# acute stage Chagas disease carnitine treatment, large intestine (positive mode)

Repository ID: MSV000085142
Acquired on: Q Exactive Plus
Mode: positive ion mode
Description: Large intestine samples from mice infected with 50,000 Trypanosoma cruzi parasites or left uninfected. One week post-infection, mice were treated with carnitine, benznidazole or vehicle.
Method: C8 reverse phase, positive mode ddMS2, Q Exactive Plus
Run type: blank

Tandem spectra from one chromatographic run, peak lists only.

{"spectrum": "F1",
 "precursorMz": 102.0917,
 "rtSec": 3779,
 "masses": [56.9654, 61.0078, 70.0131, 79.0183, 88.0234, 102.0915],
 "heights": [100, 6, 41, 45, 9, 6]}

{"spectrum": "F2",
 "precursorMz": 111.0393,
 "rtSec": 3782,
 "masses": [56.9654, 60.0450, 77.9992, 78.9993, 79.0183, 83.0609, 87.0043, 88.0045, 97.0097, 99.0132],
 "heights": [7, 4, 6, 15, 3, 3, 9, 100, 18, 3]}

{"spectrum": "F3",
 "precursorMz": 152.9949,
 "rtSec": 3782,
 "masses": [56.9655, 70.9423, 83.0495, 88.9527, 89.0023, 111.9684, 112.0179, 113.9637, 129.9788, 152.9946],
 "heights": [8, 74, 9, 17, 6, 100, 5, 3, 15, 12]}

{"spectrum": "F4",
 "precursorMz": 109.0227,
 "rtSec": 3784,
 "masses": [67.0548, 70.9423, 74.9980, 77.0015, 82.0655, 86.0067, 88.9527, 95.0116, 98.0136, 109.0225],
 "heights": [3, 4, 3, 51, 5, 100, 3, 3, 6, 6]}

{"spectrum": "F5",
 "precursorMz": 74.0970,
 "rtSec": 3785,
 "masses": [56.0501, 57.0341, 57.0453, 70.0655, 74.0969],
 "heights": [47, 19, 3, 1, 100]}

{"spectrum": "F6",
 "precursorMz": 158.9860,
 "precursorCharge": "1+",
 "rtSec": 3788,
 "masses": [56.9654, 58.9611, 76.9334, 90.9769, 94.9438, 97.9915, 116.0019, 117.9595, 135.9701, 158.9861],
 "heights": [11, 27, 49, 24, 14, 39, 26, 100, 12, 13]}

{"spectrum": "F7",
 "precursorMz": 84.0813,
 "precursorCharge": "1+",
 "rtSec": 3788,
 "masses": [55.0549, 56.0501, 67.0547, 82.0656, 84.0811],
 "heights": [2, 21, 2, 1, 100]}

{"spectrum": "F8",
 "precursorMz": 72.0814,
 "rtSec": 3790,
 "masses": [53.0393, 55.0186, 55.0549, 56.0502, 57.0580, 69.9129, 70.0656, 72.0813],
 "heights": [1, 1, 37, 2, 10, 1, 2, 100]}

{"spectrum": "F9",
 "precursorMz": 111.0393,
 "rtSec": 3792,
 "masses": [56.9655, 60.0449, 77.9991, 78.9992, 79.0182, 87.0043, 88.0045, 97.0097],
 "heights": [6, 4, 7, 15, 4, 10, 100, 18]}

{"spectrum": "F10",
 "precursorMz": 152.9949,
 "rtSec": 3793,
 "masses": [56.9654, 70.9423, 79.0548, 83.0495, 88.9526, 89.0023, 111.9684, 112.0179, 129.9788, 152.9946],
 "heights": [8, 71, 3, 8, 17, 7, 100, 3, 14, 11]}

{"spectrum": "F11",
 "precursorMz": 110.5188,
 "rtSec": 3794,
 "masses": [56.9652, 72.9376, 77.9992, 78.9994, 87.0044, 88.0045, 90.9479, 96.0095, 97.0098, 99.0132],
 "heights": [3, 6, 59, 6, 100, 38, 3, 3, 7, 3]}

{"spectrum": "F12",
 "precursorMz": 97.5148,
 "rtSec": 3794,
 "masses": [56.0502, 56.9654, 69.0453, 70.0657, 80.0497],
 "heights": [13, 100, 8, 12, 2]}

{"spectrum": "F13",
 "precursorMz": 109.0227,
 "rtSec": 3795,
 "masses": [67.0548, 70.9423, 74.9980, 77.0015, 82.0655, 86.0067, 88.9525, 89.0089, 95.0119, 109.0226],
 "heights": [4, 3, 4, 57, 6, 100, 5, 3, 5, 7]}

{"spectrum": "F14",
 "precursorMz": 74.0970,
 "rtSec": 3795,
 "masses": [56.0501, 57.0341, 57.0453, 70.0657, 74.0969],
 "heights": [49, 20, 3, 1, 100]}

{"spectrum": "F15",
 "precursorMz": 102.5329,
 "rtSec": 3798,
 "masses": [56.9654, 58.0657, 59.0610, 60.0812, 61.0079, 70.0131, 73.9611, 74.0969, 79.0184, 88.0234],
 "heights": [100, 3, 4, 2, 16, 35, 2, 4, 49, 3]}

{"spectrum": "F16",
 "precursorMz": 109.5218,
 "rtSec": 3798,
 "masses": [68.9936, 72.9376, 77.9992, 86.0066, 87.0044, 90.9478, 96.0097],
 "heights": [2, 4, 52, 4, 100, 3, 4]}

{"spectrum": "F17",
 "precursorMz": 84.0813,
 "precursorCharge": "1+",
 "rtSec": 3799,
 "masses": [55.0549, 56.0501, 57.0536, 67.0548, 82.0655, 84.0811],
 "heights": [2, 20, 1, 2, 1, 100]}

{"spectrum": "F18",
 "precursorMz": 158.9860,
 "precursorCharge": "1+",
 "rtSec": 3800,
 "masses": [58.9611, 76.9334, 90.9769, 94.9437, 97.9915, 116.0018, 117.9595, 135.9700, 136.0081, 158.9856],
 "heights": [32, 56, 21, 14, 46, 32, 100, 14, 12, 13]}

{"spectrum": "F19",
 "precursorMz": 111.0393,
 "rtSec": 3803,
 "masses": [56.9654, 60.0450, 77.9991, 78.9993, 79.0184, 83.0606, 87.0044, 88.0045, 97.0098, 99.0135],
 "heights": [7, 4, 6, 15, 4, 3, 10, 100, 19, 3]}

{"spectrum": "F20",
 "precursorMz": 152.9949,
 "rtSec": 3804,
 "masses": [56.9654, 70.9423, 83.0495, 88.9526, 89.0023, 93.0701, 111.9684, 112.0179, 129.9788, 152.9946],
 "heights": [7, 74, 9, 17, 7, 3, 100, 5, 14, 12]}

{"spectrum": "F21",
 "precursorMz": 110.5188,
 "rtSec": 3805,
 "masses": [72.9376, 77.9992, 78.9994, 79.0183, 87.0044, 88.0045, 90.9479, 96.0096, 97.0097, 99.0135],
 "heights": [7, 57, 6, 2, 100, 35, 4, 5, 8, 4]}

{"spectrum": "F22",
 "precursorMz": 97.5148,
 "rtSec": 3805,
 "masses": [56.0501, 56.9654, 57.0453, 69.0452, 70.0657, 80.0499],
 "heights": [13, 100, 2, 8, 17, 5]}

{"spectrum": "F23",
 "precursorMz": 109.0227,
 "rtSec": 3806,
 "masses": [67.0547, 70.9423, 74.9980, 77.0016, 82.0655, 86.0067, 88.9527, 95.0120, 98.0142, 109.0227],
 "heights": [4, 4, 3, 47, 6, 100, 3, 4, 4, 6]}

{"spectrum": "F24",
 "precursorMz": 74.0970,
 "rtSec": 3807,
 "masses": [56.0502, 57.0342, 57.0454, 74.0969],
 "heights": [47, 18, 3, 100]}

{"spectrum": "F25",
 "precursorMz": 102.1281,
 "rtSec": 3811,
 "masses": [56.9654, 61.0079, 70.0131, 70.9712, 74.0968, 79.0183, 88.0234, 102.1279],
 "heights": [100, 11, 45, 2, 2, 53, 8, 19]}

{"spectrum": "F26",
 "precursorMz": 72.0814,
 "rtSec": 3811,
 "masses": [53.0393, 55.0185, 55.0549, 56.0501, 57.0580, 70.0657, 72.0813],
 "heights": [2, 1, 34, 2, 11, 2, 100]}

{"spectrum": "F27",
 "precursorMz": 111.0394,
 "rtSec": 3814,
 "masses": [56.9654, 60.0450, 68.0081, 77.9993, 78.9994, 79.0184, 87.0043, 88.0046, 97.0097, 99.0134],
 "heights": [5, 3, 3, 6, 17, 5, 10, 100, 19, 3]}

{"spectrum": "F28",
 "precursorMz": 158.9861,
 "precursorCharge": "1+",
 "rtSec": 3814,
 "masses": [58.9610, 76.9334, 90.9769, 94.9437, 97.9915, 116.0019, 117.9595, 135.9700, 136.0079, 158.9858],
 "heights": [26, 51, 22, 16, 39, 25, 100, 13, 12, 12]}

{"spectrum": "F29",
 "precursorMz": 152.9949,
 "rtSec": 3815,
 "masses": [56.9654, 70.9423, 79.0547, 83.0495, 88.9527, 89.0022, 111.9684, 112.0180, 129.9788, 152.9947],
 "heights": [8, 72, 3, 9, 17, 6, 100, 3, 16, 12]}

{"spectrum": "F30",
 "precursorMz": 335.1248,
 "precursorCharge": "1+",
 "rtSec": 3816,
 "masses": [56.9654, 61.0915, 64.9779, 71.0861, 91.0548, 266.8996, 271.0551, 275.0981, 299.9127, 335.1250],
 "heights": [11, 4, 8, 5, 6, 6, 5, 6, 6, 100]}

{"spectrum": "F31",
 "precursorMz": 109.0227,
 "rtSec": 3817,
 "masses": [67.0548, 67.9962, 70.9422, 77.0015, 82.0655, 86.0067, 88.9526, 95.0119, 98.0135, 109.0227],
 "heights": [4, 4, 4, 58, 6, 100, 3, 3, 5, 6]}

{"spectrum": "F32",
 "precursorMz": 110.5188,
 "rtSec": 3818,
 "masses": [68.9940, 72.9376, 77.9992, 78.9993, 87.0044, 88.0046, 90.9480, 96.0095, 97.0098, 99.0138],
 "heights": [3, 6, 47, 6, 100, 34, 4, 5, 7, 3]}

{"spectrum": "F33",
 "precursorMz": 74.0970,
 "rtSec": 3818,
 "masses": [56.0501, 57.0341, 57.0454, 70.0656, 74.0969],
 "heights": [47, 19, 3, 1, 100]}

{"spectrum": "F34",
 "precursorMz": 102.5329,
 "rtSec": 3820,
 "masses": [56.9654, 59.0610, 61.0078, 70.0130, 74.0968, 79.0183, 88.0236],
 "heights": [100, 4, 3, 32, 3, 41, 5]}

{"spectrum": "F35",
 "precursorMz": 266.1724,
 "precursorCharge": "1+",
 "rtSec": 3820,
 "masses": [56.9653, 72.9377, 98.9749, 113.9636, 136.0623, 155.9734, 186.8733, 225.0404, 243.0899, 266.1714],
 "heights": [14, 5, 3, 4, 4, 3, 3, 3, 5, 100]}

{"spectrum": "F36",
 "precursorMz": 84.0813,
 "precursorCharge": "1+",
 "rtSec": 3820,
 "masses": [55.0549, 56.0501, 67.0547, 82.0655, 84.0811],
 "heights": [2, 21, 2, 1, 100]}

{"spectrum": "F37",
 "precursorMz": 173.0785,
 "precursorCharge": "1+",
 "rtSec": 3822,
 "masses": [56.9654, 72.9377, 86.0967, 90.9035, 113.9638, 130.0458, 131.9297, 131.9743, 149.9402, 173.0783],
 "heights": [11, 2, 12, 32, 4, 4, 29, 10, 27, 100]}

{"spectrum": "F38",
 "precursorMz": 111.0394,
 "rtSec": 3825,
 "masses": [56.9654, 60.0450, 77.9992, 78.9993, 79.0183, 87.0044, 88.0045, 97.0098, 99.0135],
 "heights": [6, 4, 4, 16, 4, 9, 100, 19, 3]}

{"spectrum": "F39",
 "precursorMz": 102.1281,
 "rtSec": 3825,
 "masses": [56.9654, 61.0079, 70.0131, 79.0183, 88.0234, 102.1278],
 "heights": [100, 5, 40, 50, 9, 15]}

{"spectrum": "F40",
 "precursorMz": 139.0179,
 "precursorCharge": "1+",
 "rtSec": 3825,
 "masses": [56.9654, 97.9915, 121.0397, 121.0758],
 "heights": [100, 15, 14, 4]}

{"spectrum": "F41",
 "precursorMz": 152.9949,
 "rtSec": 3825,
 "masses": [56.9654, 70.9423, 81.0704, 83.0495, 88.9527, 89.0023, 111.9684, 112.0177, 129.9788, 152.9947],
 "heights": [7, 72, 3, 8, 18, 7, 100, 3, 15, 13]}

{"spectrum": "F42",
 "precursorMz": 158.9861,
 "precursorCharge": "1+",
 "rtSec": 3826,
 "masses": [58.9611, 76.9334, 90.9769, 94.9438, 97.9916, 115.0467, 116.0019, 117.9596, 135.9701, 158.9862],
 "heights": [31, 55, 23, 12, 44, 10, 29, 100, 11, 11]}

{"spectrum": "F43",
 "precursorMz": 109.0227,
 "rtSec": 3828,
 "masses": [67.0547, 67.9962, 70.9422, 77.0015, 82.0654, 86.0067, 88.9527, 95.0117, 98.0135, 109.0225],
 "heights": [3, 3, 4, 58, 5, 100, 3, 5, 3, 6]}

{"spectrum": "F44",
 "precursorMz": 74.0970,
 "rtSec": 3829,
 "masses": [56.0501, 57.0341, 57.0454, 70.0656, 74.0969],
 "heights": [52, 20, 3, 1, 100]}

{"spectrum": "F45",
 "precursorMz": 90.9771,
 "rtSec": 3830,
 "masses": [65.0390, 73.0847],
 "heights": [16, 100]}

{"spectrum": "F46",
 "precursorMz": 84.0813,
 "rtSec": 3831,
 "masses": [55.0549, 56.0501, 57.0535, 67.0547, 84.0811],
 "heights": [2, 22, 1, 2, 100]}

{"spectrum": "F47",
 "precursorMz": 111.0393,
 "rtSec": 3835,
 "masses": [56.9654, 60.0449, 77.9992, 78.9993, 79.0183, 87.0044, 88.0045, 97.0097, 99.0134],
 "heights": [4, 3, 5, 16, 4, 7, 100, 19, 3]}

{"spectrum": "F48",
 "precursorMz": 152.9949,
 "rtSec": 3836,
 "masses": [56.9654, 70.9423, 83.0495, 88.9527, 89.0023, 93.0701, 111.9684, 112.0178, 129.9789, 152.9946],
 "heights": [8, 73, 9, 18, 8, 4, 100, 3, 13, 13]}

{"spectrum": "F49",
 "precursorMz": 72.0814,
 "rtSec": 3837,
 "masses": [53.0393, 55.0185, 55.0549, 56.0502, 57.0579, 70.0656, 72.0812],
 "heights": [1, 1, 36, 2, 10, 2, 100]}

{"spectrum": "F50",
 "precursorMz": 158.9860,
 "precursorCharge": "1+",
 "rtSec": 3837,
 "masses": [58.9611, 76.9334, 90.9769, 94.9437, 97.9915, 116.0019, 117.9595, 135.9699, 136.0079, 158.9857],
 "heights": [29, 49, 22, 15, 35, 22, 100, 12, 11, 12]}

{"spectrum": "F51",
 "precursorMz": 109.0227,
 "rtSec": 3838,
 "masses": [67.0548, 67.9961, 70.9422, 74.9979, 77.0015, 82.0655, 86.0067, 88.9529, 95.0118, 109.0225],
 "heights": [3, 3, 5, 3, 58, 5, 100, 3, 5, 6]}

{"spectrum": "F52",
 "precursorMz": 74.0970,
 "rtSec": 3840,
 "masses": [56.0501, 57.0341, 57.0453, 70.0656, 74.0969],
 "heights": [50, 19, 4, 1, 100]}

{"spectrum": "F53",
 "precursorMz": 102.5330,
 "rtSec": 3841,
 "masses": [56.9655, 58.0657, 59.0609, 60.0813, 61.0080, 70.0131, 70.0898, 74.0968, 79.0183, 88.0233],
 "heights": [100, 2, 3, 2, 9, 32, 12, 3, 41, 2]}

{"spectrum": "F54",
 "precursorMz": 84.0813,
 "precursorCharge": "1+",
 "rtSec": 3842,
 "masses": [55.0549, 56.0501, 67.0548, 84.0811],
 "heights": [2, 23, 2, 100]}

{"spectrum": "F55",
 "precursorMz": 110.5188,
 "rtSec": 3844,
 "masses": [68.9940, 72.9376, 77.9992, 78.9992, 87.0044, 88.0045, 90.9480, 96.0096, 97.0097, 99.0137],
 "heights": [3, 6, 45, 6, 100, 31, 4, 4, 5, 3]}

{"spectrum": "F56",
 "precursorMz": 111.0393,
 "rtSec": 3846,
 "masses": [56.9654, 60.0449, 77.9990, 78.9994, 79.0183, 87.0043, 88.0045, 97.0098],
 "heights": [6, 3, 4, 14, 5, 9, 100, 18]}

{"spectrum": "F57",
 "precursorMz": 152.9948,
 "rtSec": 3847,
 "masses": [56.9654, 70.9423, 79.0547, 83.0496, 88.9527, 89.0023, 111.9684, 112.0870, 129.9788, 152.9947],
 "heights": [7, 74, 3, 8, 20, 6, 100, 4, 16, 13]}

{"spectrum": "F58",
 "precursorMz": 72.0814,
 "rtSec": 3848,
 "masses": [53.0393, 55.0185, 55.0549, 56.0501, 57.0579, 70.0656, 72.0813],
 "heights": [2, 1, 36, 2, 11, 2, 100]}

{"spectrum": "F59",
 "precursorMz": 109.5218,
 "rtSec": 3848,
 "masses": [68.9939, 72.9375, 77.9992, 86.0068, 87.0044, 90.9482, 96.0095],
 "heights": [2, 4, 57, 2, 100, 3, 4]}

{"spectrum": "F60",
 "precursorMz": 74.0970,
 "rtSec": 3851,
 "masses": [56.0502, 57.0342, 57.0454, 70.0658, 74.0969],
 "heights": [51, 21, 4, 1, 100]}

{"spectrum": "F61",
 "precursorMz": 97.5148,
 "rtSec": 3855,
 "masses": [56.0502, 56.9655, 69.0454, 70.0657, 80.0136, 80.0501],
 "heights": [16, 100, 7, 15, 2, 4]}

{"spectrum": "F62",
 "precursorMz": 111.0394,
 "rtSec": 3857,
 "masses": [56.9654, 60.0450, 77.9994, 78.9993, 79.0182, 83.0609, 87.0044, 88.0046, 97.0097, 99.0132],
 "heights": [5, 3, 5, 19, 4, 3, 11, 100, 22, 3]}

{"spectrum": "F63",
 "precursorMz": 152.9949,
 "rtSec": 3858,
 "masses": [56.9654, 70.9423, 83.0495, 88.9527, 89.0023, 111.9684, 112.0178, 113.9640, 129.9789, 152.9947],
 "heights": [7, 72, 9, 17, 6, 100, 3, 3, 15, 13]}

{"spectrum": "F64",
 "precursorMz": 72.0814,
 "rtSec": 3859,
 "masses": [53.0393, 55.0185, 55.0549, 56.0501, 57.0580, 70.0657, 72.0813],
 "heights": [2, 2, 34, 2, 11, 2, 100]}

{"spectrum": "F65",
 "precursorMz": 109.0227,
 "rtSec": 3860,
 "masses": [67.0546, 70.9423, 74.9981, 77.0015, 82.0654, 86.0067, 88.9527, 95.0120, 98.0143, 109.0224],
 "heights": [4, 4, 2, 53, 4, 100, 3, 5, 3, 7]}

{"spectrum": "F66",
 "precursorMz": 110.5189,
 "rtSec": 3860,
 "masses": [72.9377, 77.9992, 78.9992, 87.0044, 88.0045, 90.9479, 96.0095, 97.0096, 99.0136],
 "heights": [6, 53, 4, 100, 32, 4, 7, 8, 4]}

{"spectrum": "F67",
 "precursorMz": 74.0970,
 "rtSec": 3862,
 "masses": [56.0501, 57.0341, 57.0454, 70.0657, 74.0969],
 "heights": [49, 18, 3, 1, 100]}

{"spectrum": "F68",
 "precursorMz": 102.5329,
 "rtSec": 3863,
 "masses": [56.9654, 59.0610, 60.0451, 61.0078, 70.0132, 74.0968, 79.0183, 88.0234],
 "heights": [100, 8, 2, 3, 36, 2, 35, 4]}

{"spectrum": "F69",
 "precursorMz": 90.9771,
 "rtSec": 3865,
 "masses": [65.0391, 68.9348, 71.0690, 73.0845],
 "heights": [11, 7, 7, 100]}

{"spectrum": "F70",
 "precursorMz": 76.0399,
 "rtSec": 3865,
 "masses": [58.0294, 58.0658, 58.9954, 59.0372, 76.0397],
 "heights": [13, 100, 3, 66, 76]}

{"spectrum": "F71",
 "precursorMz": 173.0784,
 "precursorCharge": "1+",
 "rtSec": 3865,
 "masses": [56.9654, 64.9780, 86.0967, 90.9035, 113.9636, 130.0459, 131.9297, 131.9745, 149.9400, 173.0783],
 "heights": [11, 4, 12, 34, 7, 6, 36, 9, 26, 100]}

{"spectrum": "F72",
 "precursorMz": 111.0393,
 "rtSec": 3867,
 "masses": [56.9655, 60.0450, 77.9991, 78.9993, 79.0182, 87.0044, 88.0045, 90.0083, 97.0097, 99.0134],
 "heights": [7, 5, 4, 15, 4, 10, 100, 3, 23, 3]}

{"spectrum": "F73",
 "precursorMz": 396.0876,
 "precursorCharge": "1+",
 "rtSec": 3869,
 "masses": [62.9823, 104.0086, 104.9925, 132.9871, 144.0395, 172.0338, 216.0238, 286.0907, 336.0654, 396.0865],
 "heights": [20, 9, 34, 9, 8, 8, 33, 2, 100, 45]}

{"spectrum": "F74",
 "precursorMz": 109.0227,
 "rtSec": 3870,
 "masses": [67.0549, 67.9963, 70.9422, 77.0015, 82.0655, 86.0067, 88.9527, 95.0120, 98.0134, 109.0225],
 "heights": [3, 3, 4, 52, 6, 100, 3, 4, 3, 6]}

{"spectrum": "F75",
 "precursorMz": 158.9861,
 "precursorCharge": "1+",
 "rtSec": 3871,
 "masses": [58.9611, 76.9334, 90.9769, 94.9438, 97.9916, 116.0018, 117.9595, 135.9698, 136.0078, 158.9858],
 "heights": [29, 50, 21, 13, 40, 30, 100, 11, 10, 10]}

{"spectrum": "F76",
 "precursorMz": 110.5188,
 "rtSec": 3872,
 "masses": [72.9375, 77.9992, 78.9990, 87.0044, 88.0046, 90.9479, 96.0096, 97.0097],
 "heights": [7, 49, 5, 100, 35, 5, 6, 8]}

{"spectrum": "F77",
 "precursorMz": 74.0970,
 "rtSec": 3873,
 "masses": [56.0501, 57.0341, 57.0453, 74.0969],
 "heights": [49, 19, 4, 100]}

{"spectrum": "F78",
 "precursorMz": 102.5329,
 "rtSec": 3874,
 "masses": [56.9654, 58.0658, 59.0611, 60.0814, 61.0079, 70.0130, 79.0184, 88.0236],
 "heights": [100, 2, 3, 3, 8, 33, 37, 5]}

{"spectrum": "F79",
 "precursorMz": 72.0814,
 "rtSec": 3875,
 "masses": [53.0393, 55.0185, 55.0549, 56.0501, 57.0579, 70.0655, 72.0813],
 "heights": [2, 2, 36, 2, 10, 1, 100]}

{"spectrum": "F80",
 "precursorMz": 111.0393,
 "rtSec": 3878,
 "masses": [56.9654, 60.0450, 77.9992, 78.9993, 79.0181, 83.0606, 87.0043, 88.0045, 97.0097, 99.0133],
 "heights": [5, 3, 4, 14, 4, 2, 7, 100, 19, 2]}

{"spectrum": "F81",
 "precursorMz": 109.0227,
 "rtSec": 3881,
 "masses": [67.0547, 70.9421, 77.0015, 82.0656, 86.0067, 87.0043, 88.9527, 95.0119, 98.0141, 109.0224],
 "heights": [4, 4, 58, 5, 100, 2, 2, 4, 5, 6]}

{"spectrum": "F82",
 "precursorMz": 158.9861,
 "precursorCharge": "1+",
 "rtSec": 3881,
 "masses": [58.9611, 76.9334, 90.9768, 94.9437, 97.9915, 116.0019, 117.9595, 135.9702, 136.0080, 158.9856],
 "heights": [33, 52, 22, 11, 39, 31, 100, 12, 12, 11]}

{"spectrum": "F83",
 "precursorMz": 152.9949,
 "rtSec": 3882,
 "masses": [56.9654, 70.9423, 79.0547, 83.0496, 88.9527, 89.0023, 111.9684, 113.9638, 129.9788, 152.9946],
 "heights": [8, 69, 3, 8, 19, 7, 100, 3, 15, 13]}

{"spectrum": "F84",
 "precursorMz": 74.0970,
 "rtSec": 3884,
 "masses": [56.0501, 57.0341, 57.0454, 70.0656, 74.0969],
 "heights": [46, 19, 3, 1, 100]}

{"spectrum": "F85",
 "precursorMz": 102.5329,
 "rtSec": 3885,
 "masses": [56.9654, 59.0607, 61.0077, 70.0131, 72.0812, 74.0965, 79.0183, 88.0232],
 "heights": [100, 3, 3, 32, 2, 3, 48, 5]}

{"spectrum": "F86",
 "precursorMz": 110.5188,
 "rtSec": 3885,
 "masses": [72.9375, 77.9992, 78.9994, 87.0044, 88.0045, 90.9480, 96.0095, 97.0098],
 "heights": [7, 62, 5, 100, 39, 3, 4, 9]}

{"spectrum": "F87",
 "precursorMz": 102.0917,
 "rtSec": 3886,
 "masses": [56.9655, 60.0814, 61.0079, 70.0131, 74.0968, 79.0184, 88.0235, 102.0915],
 "heights": [100, 4, 10, 52, 2, 48, 6, 5]}

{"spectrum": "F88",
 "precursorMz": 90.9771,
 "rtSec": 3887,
 "masses": [65.0391, 73.0846, 73.9942, 88.0504],
 "heights": [11, 100, 6, 6]}

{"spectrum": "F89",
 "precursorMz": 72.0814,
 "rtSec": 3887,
 "masses": [53.0394, 55.0185, 55.0549, 56.0502, 57.0580, 70.0658, 72.0813],
 "heights": [2, 1, 35, 2, 10, 2, 100]}

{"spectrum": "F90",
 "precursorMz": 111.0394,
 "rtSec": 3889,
 "masses": [56.9655, 60.0450, 77.9994, 78.9993, 79.0182, 87.0044, 88.0046, 97.0099],
 "heights": [6, 5, 6, 15, 4, 10, 100, 21]}

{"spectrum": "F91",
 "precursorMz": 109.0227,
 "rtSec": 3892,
 "masses": [67.0547, 70.9422, 77.0015, 82.0655, 86.0067, 88.9525, 89.0089, 95.0120, 98.0136, 109.0225],
 "heights": [2, 4, 52, 5, 100, 4, 2, 5, 4, 5]}

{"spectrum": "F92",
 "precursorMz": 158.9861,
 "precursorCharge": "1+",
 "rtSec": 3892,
 "masses": [58.9611, 76.9334, 90.9770, 94.9437, 97.9915, 115.0468, 116.0019, 117.9595, 135.9699, 158.9860],
 "heights": [29, 49, 21, 11, 37, 10, 28, 100, 14, 13]}

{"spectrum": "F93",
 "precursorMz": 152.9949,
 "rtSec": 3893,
 "masses": [56.9654, 70.9423, 83.0495, 88.9527, 89.0023, 93.0701, 111.9684, 113.9638, 129.9788, 152.9946],
 "heights": [7, 73, 9, 20, 6, 3, 100, 4, 16, 12]}

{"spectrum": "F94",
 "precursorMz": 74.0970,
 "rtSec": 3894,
 "masses": [56.0501, 57.0341, 57.0453, 70.0657, 74.0969],
 "heights": [49, 20, 3, 1, 100]}

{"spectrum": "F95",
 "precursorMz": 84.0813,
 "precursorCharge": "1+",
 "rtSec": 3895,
 "masses": [55.0549, 56.0502, 57.0535, 67.0548, 69.0579, 84.0812],
 "heights": [2, 21, 1, 2, 1, 100]}

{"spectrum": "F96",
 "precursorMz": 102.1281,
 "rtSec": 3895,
 "masses": [56.9654, 61.0077, 70.0131, 74.0969, 79.0183, 84.0813, 88.0234, 102.1279],
 "heights": [100, 6, 46, 4, 46, 2, 10, 16]}

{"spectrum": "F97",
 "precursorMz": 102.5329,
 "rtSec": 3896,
 "masses": [56.9654, 59.0068, 59.0610, 60.0450, 61.0079, 70.0130, 74.0968, 79.0183, 88.0234],
 "heights": [100, 2, 12, 2, 10, 27, 3, 40, 8]}

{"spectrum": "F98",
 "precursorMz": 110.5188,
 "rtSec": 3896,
 "masses": [72.9375, 77.9992, 78.9992, 87.0044, 88.0045, 90.9480, 96.0095, 97.0099, 99.0133],
 "heights": [5, 51, 4, 100, 32, 4, 2, 8, 3]}

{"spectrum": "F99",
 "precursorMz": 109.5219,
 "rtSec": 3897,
 "masses": [68.9938, 72.9374, 77.9992, 86.0067, 87.0044, 90.9478, 96.0097],
 "heights": [2, 4, 53, 3, 100, 2, 4]}

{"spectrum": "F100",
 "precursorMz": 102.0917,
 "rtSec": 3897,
 "masses": [56.9654, 61.0080, 70.0131, 79.0183, 88.0234, 102.0914],
 "heights": [100, 8, 40, 47, 9, 6]}
